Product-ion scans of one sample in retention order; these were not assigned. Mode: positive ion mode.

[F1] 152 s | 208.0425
107.022 <75>;
108.025 <6>;
120.019 <10>;
120.055 <4>;
121.003 <28>;
134.036 <100>;
135.040 <6>;
149.085 <7>;
162.034 <43>;
208.043 <15>

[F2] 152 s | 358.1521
86.067 <6>;
112.024 <4>;
124.026 <12>;
138.043 <7>;
180.094 <100>;
181.097 <10>;
201.105 <4>;
208.090 <7>;
226.102 <71>;
227.106 <7>

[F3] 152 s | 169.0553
115.028 <19>;
116.029 <1>;
140.025 <1>;
141.034 <1>;
142.042 <6>;
169.055 <100>

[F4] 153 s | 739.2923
249.072 <38>;
277.070 <46>;
346.094 <47>;
364.105 <72>;
433.130 <54>;
451.142 <45>;
591.203 <40>;
609.216 <87>;
610.219 <32>;
739.292 <100>

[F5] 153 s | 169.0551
115.028 <19>;
116.030 <1>;
140.026 <1>;
141.033 <1>;
142.042 <6>;
169.055 <100>

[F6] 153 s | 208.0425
106.039 <6>;
107.022 <91>;
108.026 <6>;
120.019 <11>;
121.003 <34>;
134.036 <100>;
135.040 <6>;
149.085 <7>;
162.033 <51>;
208.043 <24>

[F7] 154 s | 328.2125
70.033 <52>;
84.051 <14>;
86.067 <22>;
169.112 <18>;
183.040 <11>;
183.129 <13>;
191.061 <15>;
192.065 <13>;
215.122 <100>;
229.139 <88>

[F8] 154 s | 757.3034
131.057 <38>;
208.043 <79>;
246.094 <54>;
277.068 <38>;
289.139 <34>;
333.131 <37>;
364.105 <55>;
402.155 <48>;
420.167 <100>;
550.245 <56>

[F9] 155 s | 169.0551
115.028 <21>;
116.030 <2>;
140.026 <1>;
141.033 <1>;
142.042 <6>;
169.055 <100>

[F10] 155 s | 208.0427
107.022 <87>;
108.025 <5>;
120.019 <12>;
121.003 <36>;
134.036 <100>;
135.039 <7>;
149.084 <9>;
162.033 <44>;
163.101 <9>;
208.043 <19>

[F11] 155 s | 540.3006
70.033 <7>;
169.113 <7>;
181.077 <11>;
199.089 <14>;
209.075 <15>;
215.122 <100>;
216.125 <15>;
227.087 <12>;
280.153 <6>;
326.160 <5>

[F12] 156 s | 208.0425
70.033 <7>;
107.022 <92>;
120.019 <11>;
121.003 <36>;
134.036 <100>;
137.083 <7>;
154.051 <8>;
162.034 <56>;
163.102 <17>;
208.043 <27>

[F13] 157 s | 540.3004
70.033 <6>;
169.112 <5>;
181.077 <12>;
199.089 <16>;
209.074 <16>;
215.122 <100>;
216.125 <13>;
227.087 <11>;
280.153 <8>;
326.160 <5>

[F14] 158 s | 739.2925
249.072 <40>;
277.069 <46>;
346.095 <47>;
364.106 <77>;
433.131 <55>;
451.142 <44>;
591.204 <42>;
609.215 <89>;
610.218 <30>;
739.292 <100>

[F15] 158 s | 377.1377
120.055 <13>;
172.066 <17>;
198.049 <10>;
216.060 <9>;
243.073 <100>;
244.076 <14>;
357.110 <12>;
359.152 <12>;
375.122 <15>;
377.138 <18>

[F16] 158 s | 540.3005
70.034 <6>;
169.113 <6>;
181.078 <11>;
199.090 <16>;
209.075 <15>;
215.122 <100>;
216.125 <13>;
227.087 <11>;
280.152 <6>;
326.161 <5>

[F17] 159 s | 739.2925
249.073 <38>;
277.069 <43>;
346.095 <43>;
364.106 <75>;
433.130 <52>;
451.142 <44>;
591.204 <41>;
609.215 <84>;
610.218 <30>;
739.292 <100>

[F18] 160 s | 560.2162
285.111 <16>;
313.108 <21>;
314.114 <11>;
319.100 <14>;
329.086 <9>;
347.097 <19>;
439.138 <18>;
516.225 <100>;
517.228 <30>;
518.226 <10>

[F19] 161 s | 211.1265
70.034 <9>;
114.065 <5>;
138.104 <5>;
140.026 <25>;
154.052 <5>;
167.039 <100>;
168.042 <4>;
185.052 <39>;
211.127 <9>

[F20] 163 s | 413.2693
84.051 <28>;
98.069 <19>;
126.066 <100>;
138.068 <16>;
155.096 <26>;
158.096 <24>;
169.149 <29>;
197.146 <16>;
201.106 <18>;
268.188 <55>

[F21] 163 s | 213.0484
118.014 <34>;
136.027 <27>;
138.105 <5>;
140.026 <22>;
154.050 <4>;
167.039 <100>;
168.043 <6>;
185.052 <55>;
186.055 <5>;
195.074 <23>

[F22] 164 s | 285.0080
92.021 <74>;
108.017 <100>;
109.021 <5>;
110.034 <6>;
129.992 <12>;
155.989 <81>;
156.992 <5>

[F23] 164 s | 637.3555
169.113 <34>;
199.090 <21>;
215.122 <100>;
227.087 <83>;
324.146 <38>;
395.222 <19>;
411.254 <16>;
423.218 <57>;
424.221 <15>;
637.356 <31>

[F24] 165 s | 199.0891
69.013 <10>;
69.038 <5>;
83.031 <7>;
85.010 <68>;
97.011 <30>;
111.029 <100>;
153.080 <64>;
157.055 <18>;
158.062 <11>

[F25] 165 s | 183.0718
115.028 <22>;
116.032 <2>;
121.051 <1>;
129.044 <1>;
140.026 <2>;
142.042 <5>;
156.057 <2>;
167.040 <1>;
168.047 <9>;
183.072 <100>

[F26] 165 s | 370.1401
86.031 <27>;
114.029 <48>;
131.057 <57>;
162.033 <22>;
213.106 <27>;
249.073 <100>;
259.057 <28>;
277.069 <43>;
346.094 <39>;
364.105 <32>

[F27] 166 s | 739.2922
249.073 <35>;
277.069 <43>;
346.094 <43>;
364.106 <71>;
433.130 <52>;
451.142 <42>;
591.204 <39>;
609.215 <82>;
610.218 <28>;
739.292 <100>

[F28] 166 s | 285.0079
65.006 <5>;
92.021 <72>;
93.024 <4>;
108.018 <100>;
109.021 <5>;
110.033 <6>;
129.992 <11>;
155.989 <87>;
156.992 <4>

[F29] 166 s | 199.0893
69.013 <18>;
69.038 <6>;
83.030 <12>;
85.010 <95>;
97.011 <41>;
111.028 <100>;
118.038 <8>;
153.081 <71>;
157.054 <13>;
158.062 <16>

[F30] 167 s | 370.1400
86.030 <20>;
114.029 <52>;
131.057 <59>;
162.034 <20>;
213.106 <40>;
249.072 <100>;
259.057 <21>;
277.069 <43>;
346.094 <35>;
364.106 <27>

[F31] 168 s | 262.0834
217.059 <41>;
218.064 <8>;
219.075 <14>;
220.079 <2>;
235.072 <5>;
244.072 <2>;
249.074 <2>;
262.084 <100>

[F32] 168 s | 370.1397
86.031 <24>;
114.029 <51>;
131.057 <63>;
162.034 <20>;
213.106 <24>;
249.073 <100>;
259.058 <22>;
277.069 <41>;
346.094 <34>;
364.106 <24>

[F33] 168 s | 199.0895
69.012 <6>;
83.031 <12>;
85.010 <27>;
91.025 <5>;
97.011 <36>;
111.029 <100>;
112.032 <5>;
153.081 <36>

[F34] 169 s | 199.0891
69.013 <11>;
83.029 <9>;
85.010 <20>;
91.024 <14>;
97.012 <33>;
111.029 <100>;
130.040 <6>;
153.080 <44>;
154.044 <8>;
155.041 <6>

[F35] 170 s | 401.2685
72.049 <29>;
127.061 <7>;
128.083 <9>;
132.078 <8>;
143.095 <100>;
144.097 <7>;
171.092 <65>;
171.129 <7>;
172.097 <7>;
231.154 <26>

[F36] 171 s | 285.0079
92.021 <77>;
108.018 <100>;
110.034 <7>;
128.082 <12>;
129.992 <10>;
130.041 <6>;
155.989 <75>;
211.070 <6>;
223.071 <19>;
267.099 <16>

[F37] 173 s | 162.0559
78.999 <5>;
91.024 <5>;
106.013 <31>;
106.038 <8>;
108.027 <4>;
115.031 <7>;
120.055 <4>;
133.027 <100>;
135.043 <16>;
162.056 <23>

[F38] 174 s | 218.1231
108.029 <5>;
123.042 <4>;
133.027 <21>;
150.055 <100>;
151.057 <5>;
162.056 <28>

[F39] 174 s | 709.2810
226.102 <59>;
249.072 <27>;
277.069 <33>;
346.094 <44>;
364.105 <61>;
423.145 <26>;
433.130 <65>;
451.141 <100>;
452.144 <25>;
579.203 <30>

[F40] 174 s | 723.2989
249.072 <39>;
277.069 <52>;
346.095 <46>;
364.105 <73>;
433.129 <54>;
451.142 <57>;
468.166 <31>;
541.294 <46>;
609.214 <77>;
723.297 <100>

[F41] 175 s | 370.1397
114.029 <49>;
131.058 <54>;
152.085 <35>;
185.109 <42>;
194.100 <36>;
213.106 <55>;
249.073 <100>;
259.057 <29>;
277.069 <38>;
346.095 <36>

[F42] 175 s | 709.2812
226.103 <65>;
249.073 <33>;
277.069 <37>;
346.094 <50>;
364.106 <64>;
423.146 <27>;
433.130 <66>;
451.141 <100>;
452.144 <25>;
579.203 <29>

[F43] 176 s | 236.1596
120.055 <7>;
121.051 <12>;
122.060 <23>;
134.072 <12>;
135.067 <16>;
177.118 <100>;
178.120 <9>;
190.141 <9>;
194.147 <8>;
236.160 <7>

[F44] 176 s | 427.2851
84.051 <35>;
86.067 <29>;
126.067 <88>;
138.068 <26>;
155.096 <49>;
173.109 <20>;
229.138 <52>;
237.108 <23>;
268.188 <100>;
283.117 <22>

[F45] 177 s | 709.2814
226.103 <67>;
249.072 <36>;
277.069 <41>;
346.094 <52>;
364.106 <73>;
423.145 <31>;
433.130 <68>;
451.141 <100>;
452.145 <22>;
579.203 <30>

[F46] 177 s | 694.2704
226.103 <51>;
249.072 <28>;
277.068 <33>;
346.094 <51>;
364.106 <60>;
423.144 <33>;
433.130 <69>;
434.134 <17>;
451.141 <100>;
452.145 <28>

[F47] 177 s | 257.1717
86.067 <19>;
130.041 <19>;
144.058 <26>;
155.039 <55>;
168.060 <26>;
182.076 <20>;
183.036 <59>;
211.033 <77>;
223.070 <18>;
229.045 <100>

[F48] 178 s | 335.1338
84.051 <50>;
86.067 <16>;
101.014 <25>;
120.055 <28>;
127.033 <19>;
130.061 <18>;
143.094 <16>;
161.024 <64>;
171.009 <17>;
189.021 <100>

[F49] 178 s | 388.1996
84.050 <48>;
86.067 <74>;
114.065 <100>;
120.055 <53>;
128.083 <55>;
130.027 <35>;
146.073 <55>;
188.052 <40>;
201.105 <29>;
229.140 <34>

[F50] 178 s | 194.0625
94.037 <4>;
103.027 <6>;
106.038 <13>;
120.020 <4>;
120.056 <10>;
130.041 <100>;
131.044 <8>;
148.053 <36>;
178.036 <7>

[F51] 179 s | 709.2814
226.103 <72>;
249.073 <25>;
277.069 <35>;
346.095 <49>;
364.105 <65>;
423.146 <25>;
433.129 <63>;
451.141 <100>;
452.144 <25>;
579.203 <31>

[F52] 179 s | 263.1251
160.078 <15>;
171.071 <27>;
172.079 <34>;
173.087 <100>;
185.088 <84>;
197.089 <28>;
199.105 <61>;
227.102 <62>;
245.114 <38>;
263.125 <24>

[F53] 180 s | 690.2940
70.033 <5>;
129.042 <7>;
147.054 <5>;
205.080 <9>;
240.083 <13>;
241.068 <5>;
258.095 <24>;
302.138 <100>;
303.142 <22>;
433.184 <12>

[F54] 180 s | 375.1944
70.033 <7>;
86.067 <18>;
120.055 <7>;
143.095 <29>;
146.037 <30>;
159.070 <18>;
188.052 <100>;
189.055 <12>;
205.079 <10>;
263.125 <15>

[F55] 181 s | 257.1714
86.067 <100>;
148.077 <38>;
164.110 <23>;
165.117 <58>;
177.119 <70>;
182.077 <28>;
191.136 <65>;
211.032 <29>;
219.132 <66>;
229.042 <24>

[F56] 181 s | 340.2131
84.051 <53>;
86.068 <17>;
98.069 <43>;
116.045 <27>;
128.046 <35>;
164.087 <14>;
169.150 <100>;
181.078 <14>;
197.146 <52>;
229.140 <12>

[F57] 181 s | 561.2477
86.068 <18>;
120.055 <18>;
129.078 <14>;
167.060 <25>;
184.089 <21>;
205.080 <22>;
213.106 <18>;
229.104 <18>;
302.139 <100>;
303.142 <22>

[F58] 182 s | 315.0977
159.070 <100>;
184.068 <88>;
185.072 <9>;
189.059 <30>;
216.097 <11>;
240.062 <15>;
258.073 <35>;
272.090 <9>;
283.069 <13>;
315.098 <24>

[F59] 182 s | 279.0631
205.059 <15>;
206.066 <63>;
207.072 <17>;
233.056 <8>;
235.071 <9>;
279.064 <100>

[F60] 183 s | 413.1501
126.067 <18>;
167.040 <44>;
185.052 <90>;
195.037 <64>;
212.065 <28>;
213.049 <100>;
302.140 <19>;
309.123 <20>;
369.159 <25>;
410.222 <18>

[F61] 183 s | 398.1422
182.030 <100>;
183.032 <9>;
184.026 <4>;
231.054 <5>;
248.082 <21>;
266.093 <83>;
267.095 <10>;
398.142 <6>

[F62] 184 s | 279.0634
205.058 <17>;
206.066 <67>;
207.072 <18>;
233.055 <8>;
235.071 <11>;
279.063 <100>

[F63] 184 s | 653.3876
169.113 <69>;
197.110 <63>;
199.089 <14>;
209.074 <13>;
227.086 <13>;
328.213 <100>;
329.217 <21>;
476.282 <14>;
504.278 <12>;
653.388 <20>

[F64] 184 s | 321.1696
100.084 <8>;
120.056 <20>;
128.082 <100>;
136.088 <10>;
144.057 <17>;
162.070 <26>;
208.079 <21>;
241.082 <14>;
255.097 <8>;
256.082 <9>

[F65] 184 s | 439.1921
86.067 <24>;
98.032 <24>;
157.086 <36>;
183.130 <90>;
211.126 <36>;
227.099 <23>;
265.073 <100>;
279.131 <30>;
291.052 <38>;
439.193 <69>

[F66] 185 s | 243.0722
130.041 <10>;
145.053 <19>;
170.051 <27>;
172.066 <100>;
173.069 <9>;
198.048 <86>;
199.051 <8>;
200.063 <11>;
216.060 <45>;
243.072 <47>

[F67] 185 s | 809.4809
169.113 <50>;
197.110 <52>;
310.201 <76>;
409.275 <34>;
476.284 <40>;
484.309 <98>;
485.312 <30>;
504.278 <58>;
617.365 <24>;
809.480 <100>

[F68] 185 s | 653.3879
169.113 <89>;
197.110 <70>;
199.090 <15>;
209.073 <17>;
227.087 <16>;
231.155 <15>;
328.212 <100>;
329.215 <19>;
331.072 <18>;
653.388 <20>

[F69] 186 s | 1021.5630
197.110 <9>;
227.087 <13>;
310.202 <12>;
409.275 <12>;
423.218 <24>;
599.340 <38>;
600.343 <13>;
795.464 <13>;
831.502 <13>;
1021.563 <100>

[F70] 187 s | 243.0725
105.044 <45>;
120.057 <17>;
130.042 <37>;
145.052 <17>;
170.051 <26>;
172.066 <100>;
195.074 <24>;
198.048 <85>;
216.058 <52>;
243.073 <53>

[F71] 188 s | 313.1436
184.092 <29>;
196.093 <92>;
198.110 <43>;
208.095 <49>;
210.107 <25>;
212.090 <35>;
221.067 <40>;
225.122 <73>;
236.091 <97>;
254.103 <100>

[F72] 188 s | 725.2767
197.110 <65>;
249.072 <48>;
277.069 <51>;
346.097 <49>;
364.106 <62>;
433.131 <59>;
442.261 <100>;
451.140 <44>;
577.187 <50>;
725.276 <63>

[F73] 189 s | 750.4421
169.113 <58>;
197.111 <55>;
213.107 <26>;
227.087 <100>;
324.146 <44>;
328.214 <93>;
395.221 <27>;
423.219 <84>;
524.346 <28>;
750.446 <45>

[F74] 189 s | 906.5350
197.110 <18>;
227.087 <27>;
310.202 <23>;
324.146 <18>;
409.276 <16>;
423.219 <43>;
484.309 <50>;
485.312 <15>;
680.436 <19>;
906.536 <100>

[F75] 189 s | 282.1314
134.073 <19>;
143.051 <7>;
144.058 <100>;
145.062 <11>;
148.089 <7>;
151.027 <6>;
163.030 <25>;
219.095 <6>;
223.069 <6>;
242.102 <8>

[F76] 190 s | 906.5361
169.113 <23>;
197.111 <25>;
227.087 <41>;
310.202 <30>;
324.145 <24>;
409.275 <20>;
423.218 <53>;
484.310 <60>;
680.437 <20>;
906.535 <100>

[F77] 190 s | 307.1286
148.028 <52>;
149.031 <5>;
166.040 <100>;
167.043 <8>;
175.042 <5>;
176.025 <23>;
193.053 <7>;
194.037 <41>;
243.108 <5>;
261.121 <23>

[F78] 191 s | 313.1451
167.040 <53>;
185.051 <100>;
186.055 <15>;
195.036 <20>;
196.095 <15>;
212.090 <12>;
213.048 <25>;
225.123 <17>;
236.092 <11>;
254.103 <18>

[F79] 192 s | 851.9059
215.121 <42>;
227.087 <49>;
253.115 <77>;
324.155 <31>;
340.177 <24>;
455.210 <28>;
730.841 <100>;
731.344 <88>;
731.845 <46>;
851.901 <22>

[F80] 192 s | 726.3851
213.070 <18>;
215.122 <100>;
216.125 <11>;
229.138 <7>;
272.163 <14>;
300.159 <15>;
330.158 <9>;
364.105 <8>;
427.213 <53>;
428.218 <9>

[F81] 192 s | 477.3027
86.067 <67>;
120.055 <79>;
144.057 <41>;
166.066 <39>;
185.144 <100>;
213.142 <69>;
229.138 <47>;
243.096 <31>;
309.075 <78>;
310.079 <45>

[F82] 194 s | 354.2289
84.051 <35>;
98.068 <99>;
169.149 <36>;
183.166 <100>;
195.094 <37>;
221.110 <36>;
238.082 <72>;
290.116 <83>;
292.096 <72>;
312.069 <69>

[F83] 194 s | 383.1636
72.050 <19>;
86.067 <17>;
128.083 <66>;
156.116 <66>;
167.041 <11>;
183.130 <100>;
185.052 <24>;
205.113 <24>;
227.065 <15>;
241.176 <17>

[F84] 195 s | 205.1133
103.027 <21>;
130.041 <36>;
132.056 <21>;
134.037 <13>;
144.046 <16>;
157.054 <100>;
158.058 <18>;
159.070 <73>;
160.074 <18>;
175.066 <36>

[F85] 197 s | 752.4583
120.056 <16>;
169.114 <22>;
197.111 <20>;
211.129 <15>;
229.138 <21>;
326.197 <100>;
409.200 <17>;
427.286 <17>;
522.289 <15>;
752.460 <53>

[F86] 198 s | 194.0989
82.035 <14>;
92.021 <19>;
94.036 <61>;
110.033 <17>;
120.020 <8>;
133.065 <9>;
134.070 <10>;
138.031 <100>;
148.090 <32>;
194.098 <38>

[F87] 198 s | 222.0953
82.035 <49>;
92.021 <23>;
94.036 <57>;
110.033 <61>;
132.057 <17>;
133.064 <26>;
138.031 <100>;
148.090 <53>;
182.064 <14>;
194.098 <24>

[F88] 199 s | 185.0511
72.049 <8>;
130.041 <23>;
140.025 <65>;
141.028 <6>;
143.050 <7>;
156.050 <4>;
157.053 <10>;
167.039 <100>;
168.044 <15>;
185.052 <53>

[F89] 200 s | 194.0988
121.025 <39>;
122.033 <6>;
123.041 <11>;
148.039 <100>;
163.994 <4>;
166.051 <7>;
181.022 <10>

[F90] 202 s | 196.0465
121.026 <39>;
122.033 <8>;
123.041 <8>;
148.039 <100>;
149.043 <8>;
163.995 <6>;
166.052 <8>;
179.020 <6>;
181.022 <13>;
196.047 <40>

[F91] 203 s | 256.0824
115.028 <12>;
165.049 <38>;
167.053 <27>;
168.059 <6>;
180.062 <33>;
181.067 <10>;
182.077 <100>;
183.081 <12>;
210.074 <23>;
228.085 <19>

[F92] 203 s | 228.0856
115.029 <10>;
156.059 <7>;
165.049 <36>;
167.052 <23>;
168.060 <6>;
180.061 <46>;
181.066 <11>;
182.077 <100>;
183.080 <12>;
228.086 <14>

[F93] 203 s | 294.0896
148.039 <12>;
149.047 <11>;
179.019 <9>;
194.031 <10>;
195.038 <20>;
196.047 <47>;
231.053 <7>;
248.082 <100>;
249.085 <14>;
276.078 <34>

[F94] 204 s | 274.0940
161.049 <29>;
165.049 <38>;
167.052 <19>;
180.060 <26>;
182.077 <100>;
210.075 <25>;
210.205 <11>;
228.083 <13>;
230.011 <26>;
248.081 <18>

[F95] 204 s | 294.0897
148.039 <18>;
149.046 <12>;
179.019 <13>;
194.032 <11>;
195.039 <17>;
196.047 <52>;
233.092 <13>;
248.082 <100>;
249.086 <24>;
276.078 <31>

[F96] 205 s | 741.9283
213.106 <100>;
214.110 <12>;
308.186 <5>;
407.258 <7>;
411.219 <7>;
504.316 <8>;
506.295 <9>;
603.385 <13>;
604.386 <5>;
718.414 <9>

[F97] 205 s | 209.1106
80.019 <10>;
94.036 <9>;
107.033 <7>;
121.050 <53>;
122.058 <46>;
123.066 <34>;
163.102 <21>;
165.117 <100>;
167.060 <29>;
209.110 <8>

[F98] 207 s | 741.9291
197.111 <7>;
213.106 <100>;
214.109 <12>;
358.187 <9>;
504.313 <6>;
506.293 <8>;
603.387 <10>;
609.215 <8>;
739.294 <13>;
740.293 <7>

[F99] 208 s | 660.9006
116.045 <4>;
197.110 <6>;
213.106 <100>;
214.109 <13>;
308.186 <11>;
407.261 <8>;
411.219 <4>;
504.315 <11>;
506.295 <12>;
603.387 <12>

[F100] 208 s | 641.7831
120.055 <41>;
156.055 <88>;
231.097 <61>;
249.109 <100>;
250.114 <18>;
255.131 <31>;
360.146 <30>;
368.219 <18>;
492.155 <27>;
515.296 <16>

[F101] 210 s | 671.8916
169.113 <13>;
197.110 <15>;
213.106 <100>;
214.109 <11>;
229.138 <12>;
504.313 <12>;
506.297 <10>;
603.387 <11>;
622.357 <12>;
622.856 <13>

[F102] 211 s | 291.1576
86.067 <16>;
105.043 <12>;
132.056 <88>;
133.060 <10>;
178.066 <100>;
179.069 <11>;
234.133 <5>;
248.082 <17>

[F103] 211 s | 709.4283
213.106 <100>;
214.109 <13>;
308.187 <15>;
411.217 <6>;
504.314 <17>;
505.319 <8>;
506.295 <8>;
700.442 <12>;
701.440 <7>;
707.196 <6>

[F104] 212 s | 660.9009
120.054 <12>;
156.056 <9>;
213.105 <100>;
214.110 <9>;
308.187 <20>;
504.312 <12>;
506.296 <13>;
603.385 <10>;
659.272 <9>;
659.319 <12>

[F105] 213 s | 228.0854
103.026 <23>;
115.027 <27>;
165.049 <65>;
167.052 <45>;
168.059 <20>;
180.061 <85>;
181.068 <21>;
182.076 <100>;
183.078 <13>;
186.072 <12>

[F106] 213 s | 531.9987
86.067 <14>;
89.031 <58>;
102.040 <25>;
124.056 <29>;
133.062 <100>;
146.072 <18>;
155.076 <14>;
177.091 <56>;
221.122 <15>;
530.284 <12>

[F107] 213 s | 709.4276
120.055 <14>;
169.114 <10>;
213.106 <100>;
214.109 <13>;
367.161 <10>;
504.315 <26>;
700.438 <13>;
706.280 <10>;
706.365 <10>;
707.334 <13>

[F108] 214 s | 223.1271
121.051 <29>;
122.058 <14>;
134.060 <14>;
135.067 <40>;
163.065 <51>;
163.101 <9>;
177.119 <44>;
181.078 <100>;
205.116 <19>;
223.128 <33>

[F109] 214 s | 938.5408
197.111 <15>;
296.186 <19>;
300.158 <20>;
310.130 <14>;
409.203 <56>;
427.285 <48>;
508.273 <37>;
639.370 <100>;
640.377 <39>;
938.539 <73>

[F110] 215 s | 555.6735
89.031 <30>;
102.039 <19>;
120.057 <18>;
133.062 <37>;
177.093 <24>;
215.111 <100>;
259.139 <18>;
303.169 <15>;
347.195 <15>;
523.305 <16>

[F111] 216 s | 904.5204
133.061 <8>;
177.093 <8>;
213.107 <100>;
214.109 <10>;
325.177 <8>;
396.252 <10>;
411.219 <9>;
424.250 <31>;
425.251 <8>;
718.419 <9>

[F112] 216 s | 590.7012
89.030 <43>;
102.040 <25>;
120.054 <11>;
124.055 <22>;
133.061 <100>;
146.070 <10>;
166.068 <11>;
177.092 <43>;
221.123 <12>;
367.166 <11>

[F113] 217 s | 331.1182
182.077 <28>;
210.074 <50>;
212.077 <17>;
225.086 <37>;
227.101 <54>;
253.082 <37>;
269.098 <100>;
270.100 <29>;
271.094 <89>;
272.102 <28>

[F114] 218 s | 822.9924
213.106 <100>;
214.109 <12>;
325.176 <10>;
396.253 <10>;
411.217 <10>;
424.249 <26>;
425.252 <7>;
504.314 <10>;
718.416 <10>;
731.447 <6>

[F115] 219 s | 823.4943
169.113 <8>;
213.106 <100>;
214.109 <10>;
308.186 <8>;
325.176 <9>;
396.253 <9>;
411.216 <8>;
424.249 <23>;
504.315 <11>;
718.415 <10>

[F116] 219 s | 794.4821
169.113 <7>;
213.106 <100>;
214.110 <12>;
268.152 <9>;
308.186 <6>;
315.123 <6>;
367.225 <6>;
411.218 <7>;
504.314 <10>;
718.416 <7>

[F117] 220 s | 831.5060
163.039 <19>;
169.113 <12>;
213.106 <100>;
214.108 <12>;
315.124 <15>;
325.102 <23>;
424.249 <37>;
622.357 <17>;
622.860 <11>;
718.415 <10>

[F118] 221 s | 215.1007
117.032 <35>;
118.039 <12>;
130.041 <100>;
156.022 <16>;
156.058 <11>;
157.066 <11>;
168.042 <15>;
170.075 <19>;
172.091 <20>;
198.073 <40>

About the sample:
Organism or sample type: Amycolatopsis sp. AA4
Instrument: impact HD
Run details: strain: AA4; method: C18 reversed phase, positive ESI, Q-TOF (impact HD); time: 4 days; medium: ISP2 agar; extract: 50% methanol in water; genome: CP024894
Project: Amycolatopsis sp AA4 - small dataset
